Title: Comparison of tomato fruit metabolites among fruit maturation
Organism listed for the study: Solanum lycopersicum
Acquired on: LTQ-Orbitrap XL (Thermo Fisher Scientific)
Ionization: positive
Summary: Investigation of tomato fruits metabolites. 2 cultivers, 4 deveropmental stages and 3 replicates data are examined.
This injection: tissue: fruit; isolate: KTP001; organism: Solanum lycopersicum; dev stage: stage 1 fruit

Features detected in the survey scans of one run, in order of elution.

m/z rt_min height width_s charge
578.360 64.54 3.7e4 17 -
578.294 64.54 3.1e4 12 -
235.186 64.57 6.5e4 66 -
578.617 64.70 3.3e4 16 -
235.169 64.76 4.4e4 19 -
235.191 64.76 3.5e4 35 -
199.264 64.83 5.5e4 14 -
578.460 64.92 3.4e4 15 -
578.607 64.96 3.8e4 10 -
327.081 64.99 3.9e4 21 -
578.279 65.05 3.2e4 35 -
327.075 65.12 4.4e4 33 -
199.268 65.22 6.5e4 25 -
327.087 65.22 4.1e4 15 -
577.982 65.25 3.1e4 14 -
235.175 65.28 5.6e4 37 -
235.184 65.34 9.3e4 35 -
327.069 65.34 4.1e4 17 -
376.046 65.34 3.4e4 45 -
371.101 65.38 1.1e5 19 1
513.405 65.38 6.2e4 31 1
554.176 65.38 6.0e4 17 1
537.149 65.38 3.5e4 14 1
199.262 65.44 4.2e4 17 -
199.265 65.47 6.4e4 23 -
578.364 65.47 3.9e4 10 -
578.349 65.47 3.8e4 12 -
578.387 65.47 3.1e4 14 -
327.053 65.51 5.1e4 12 -
578.185 65.51 3.2e4 14 -
578.221 65.64 3.2e4 19 -
199.267 65.67 5.0e4 10 -
199.263 65.76 5.5e4 27 -
121.101 65.80 3.6e4 19 -
327.058 65.83 4.7e4 10 -
578.374 65.83 3.1e4 17 -
199.260 65.86 5.7e4 8 -
578.403 65.86 3.7e4 12 -
578.437 65.86 3.4e4 10 -
199.263 65.99 5.3e4 12 -
